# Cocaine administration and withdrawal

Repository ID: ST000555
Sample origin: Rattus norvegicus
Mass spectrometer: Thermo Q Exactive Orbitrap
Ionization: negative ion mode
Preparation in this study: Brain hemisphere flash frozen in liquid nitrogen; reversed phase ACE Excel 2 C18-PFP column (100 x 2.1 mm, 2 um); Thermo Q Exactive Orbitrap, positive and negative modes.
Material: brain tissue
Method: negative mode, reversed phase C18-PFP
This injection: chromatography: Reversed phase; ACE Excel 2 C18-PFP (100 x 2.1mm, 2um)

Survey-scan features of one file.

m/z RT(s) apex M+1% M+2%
235.3 267 2.0e4 - -
493.2 267 2.0e4 - -
466.3 267 1.4e4 48 -
154.1 267 7.5e3 - -
239.1 268 9.9e3 - -
338.3 268 6.6e3 - -
354.2 269 7.2e3 - -
943.7 269 1.5e4 55 -
944.3 270 1.0e4 - -
955.6 270 6.4e3 - -
436.2 270 6.3e3 - -
493.3 271 3.5e4 28 -
515.3 271 2.3e4 27 -
235.2 271 3.0e4 - -
528.4 271 1.8e4 40 18
599.0 271 1.3e4 - -
263.7 271 8.9e3 - -
621.2 271 7.0e3 - -
424.3 272 2.3e4 37 9
550.5 272 6.4e3 40 -
355.3 272 2.4e4 36 -
166.1 272 2.0e4 - -
367.2 272 1.0e4 35 -
439.1 272 8.4e3 - -
461.2 272 6.9e3 - -
444.3 273 3.2e4 36 -
466.3 273 1.0e4 - -
227.2 273 8.2e3 - -
341.2 273 1.7e4 25 -
436.2 273 1.2e4 41 -
952.1 274 2.5e4 - -
211.1 274 1.6e4 - -
761.4 274 1.3e4 - -
229.0 274 1.1e4 18 -
392.3 274 6.4e3 - -
951.7 274 1.5e4 - -
246.1 274 1.2e4 - -
174.2 274 8.0e3 - -
283.2 275 1.0e4 - -
215.2 275 9.3e3 - -
869.1 275 6.3e3 - -
403.3 275 9.7e3 - -
307.2 275 8.2e3 - -
157.1 276 5.2e4 14 -
476.3 276 7.3e3 - -
262.1 277 1.2e4 25 -
388.2 277 6.5e3 - -
278.2 277 2.0e4 21 -
291.1 277 1.3e4 - -
452.2 277 1.1e4 - -
474.2 277 8.8e3 - -
366.2 277 6.7e3 - -
239.2 278 3.4e4 15 -
621.5 278 2.4e4 40 21
187.1 278 6.2e3 - -
310.4 278 7.9e3 - -
463.4 279 1.1e4 30 -
376.9 279 4.3e4 25 -
587.0 279 3.3e4 45 16
609.4 279 1.7e4 57 24
338.2 279 8.1e3 - -
221.2 279 7.8e3 - -
227.2 279 7.6e3 - -
671.3 279 7.4e3 52 -
631.2 279 7.0e3 54 -
780.5 279 6.9e3 - -
299.3 280 2.1e4 18 -
522.7 280 9.2e3 35 -
649.3 280 8.1e3 42 -
626.9 280 6.9e3 50 -
604.5 280 6.4e3 - -
416.9 280 2.8e4 31 -
439.2 280 1.7e4 - -
667.5 280 1.5e4 - -
689.4 280 9.4e3 63 -
901.4 280 8.3e3 - -
523.1 280 8.0e3 - -
644.9 280 7.3e3 - -
645.6 280 7.3e3 - -
375.2 280 6.5e3 - -
976.1 280 6.1e3 - -
373.2 280 7.4e3 - -
414.3 281 7.7e3 - -
305.1 281 5.0e4 23 -
424.3 281 9.7e3 - -
356.9 282 1.5e4 - -
982.6 282 9.3e3 - -
364.2 282 4.6e4 22 -
448.2 282 1.1e4 - -
492.1 282 9.4e3 - -
253.2 282 8.2e3 30 -
440.3 282 8.0e3 - -
269.0 282 6.0e3 - -
357.2 283 2.5e4 22 -
167.0 283 1.3e4 - -
271.2 283 1.1e4 - -
339.2 283 8.4e3 - -
441.2 283 6.7e3 - -
315.2 284 1.2e4 23 -
301.2 285 1.1e4 - -
